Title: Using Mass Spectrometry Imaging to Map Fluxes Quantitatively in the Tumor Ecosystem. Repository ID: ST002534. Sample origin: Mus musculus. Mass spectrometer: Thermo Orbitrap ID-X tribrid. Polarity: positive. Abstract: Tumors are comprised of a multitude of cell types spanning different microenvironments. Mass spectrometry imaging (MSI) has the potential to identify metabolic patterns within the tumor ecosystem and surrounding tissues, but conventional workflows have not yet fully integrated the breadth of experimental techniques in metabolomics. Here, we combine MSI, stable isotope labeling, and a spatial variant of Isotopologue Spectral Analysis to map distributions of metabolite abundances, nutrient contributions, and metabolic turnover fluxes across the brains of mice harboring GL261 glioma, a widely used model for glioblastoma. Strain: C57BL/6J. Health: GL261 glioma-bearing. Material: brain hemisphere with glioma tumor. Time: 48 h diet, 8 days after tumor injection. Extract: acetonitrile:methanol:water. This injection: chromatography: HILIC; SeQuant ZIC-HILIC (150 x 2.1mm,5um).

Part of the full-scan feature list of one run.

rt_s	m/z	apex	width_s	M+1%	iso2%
510	130.159	1.2e4	13	-	-
510	90.091	1.1e4	13	-	-
510	87.044	8.6e3	21	-	-
510	236.934	6.9e3	53	-	-
510	258.978	5.9e3	51	-	-
510	729.809	3.5e3	27	-	-
510	394.883	3.0e3	15	-	-
512	444.032	8.2e4	11	21	19
512	449.049	2.8e4	11	-	-
512	198.950	1.7e4	25	-	-
512	619.996	1.5e4	13	-	-
512	447.042	1.3e4	13	-	-
512	448.045	1.2e4	11	-	-
512	112.051	8.9e3	34	-	-
512	121.086	7.8e3	9	-	-
512	89.115	7.6e3	9	-	-
512	123.080	7.3e3	23	-	-
512	215.016	4.4e3	17	-	-
512	88.076	4.3e3	13	-	-
512	625.012	4.1e3	8	-	-
512	173.081	3.4e3	40	-	-
512	113.071	3.1e3	21	-	-
514	450.052	1.5e4	9	-	-
514	451.055	9.0e3	9	-	-
514	100.076	5.4e3	13	-	-
514	414.863	5.1e3	40	-	-
514	202.967	4.6e3	44	-	-
514	105.074	4.0e3	34	-	-
516	99.055	5.6e3	34	-	-
516	216.019	4.7e3	8	-	-
516	120.065	4.6e3	40	-	-
516	606.084	3.5e3	8	-	-
518	552.845	5.2e4	162	-	-
518	104.037	1.8e4	42	-	-
518	171.149	5.5e3	57	-	-
518	170.118	4.7e3	48	-	-
518	222.149	3.5e3	48	-	-
520	88.111	3.3e4	15	-	-
520	198.950	1.7e4	23	-	-
520	158.154	9.8e3	11	-	-
520	132.102	8.1e3	50	-	-
520	111.055	5.2e3	32	-	-
520	592.825	3.4e3	46	-	-
522	136.062	2.6e4	44	-	-
522	80.049	1.9e4	29	-	-
522	131.118	7.5e3	36	-	-
522	86.060	5.8e3	23	-	-
522	123.040	5.3e3	13	-	-
522	149.023	4.0e3	13	-	-
524	93.045	1.1e4	34	-	-
524	88.076	6.9e3	29	-	-
524	89.115	5.8e3	25	-	-
524	714.473	5.6e3	15	-	-
524	253.048	4.1e3	10	-	-
524	132.065	3.7e3	19	-	-
524	126.055	3.6e3	17	-	-
525	74.096	3.7e4	38	-	-
525	173.477	1.7e4	13	-	-
525	90.091	1.4e4	15	-	-
525	105.055	4.0e3	15	-	-
525	252.045	4.0e3	17	-	-
525	124.039	3.2e3	15	-	-
527	138.091	2.2e4	15	-	-
527	130.159	1.6e4	27	-	-
527	121.086	1.3e4	36	-	-
527	123.964	9.7e3	19	-	-
527	89.060	6.7e3	42	-	-
527	116.071	6.4e3	34	-	-
527	106.052	5.6e3	13	-	-
527	123.040	5.3e3	8	-	-
527	125.107	4.1e3	27	-	-
527	154.123	4.0e3	46	-	-
527	80.045	4.0e3	65	-	-
527	235.913	3.8e3	40	-	-
527	124.087	3.4e3	21	-	-
529	81.045	7.8e4	34	-	-
529	83.060	1.8e4	34	-	-
529	206.152	1.6e4	15	-	-
529	322.993	1.5e4	12	-	-
529	516.967	1.3e4	12	-	-
529	519.977	1.3e4	10	-	-
529	145.134	1.1e4	25	-	-
529	116.143	8.4e3	27	-	-
529	115.087	8.3e3	52	-	-
529	329.013	8.2e3	10	-	-
529	323.996	8.2e3	13	-	-
529	517.971	7.7e3	10	-	-
529	522.987	7.3e3	8	-	-
529	100.112	4.9e3	31	-	-
529	191.091	4.3e3	38	-	-
529	159.113	4.0e3	29	-	-
529	144.066	3.5e3	36	-	-
529	97.076	3.2e3	15	-	-
529	393.920	2.9e3	36	-	-
531	326.003	1.3e4	12	-	-
531	341.003	1.1e4	13	-	-
531	114.091	9.7e3	40	-	-
531	324.999	8.8e3	10	-	-
531	188.070	8.8e3	36	-	-
531	123.100	8.4e3	52	-	-
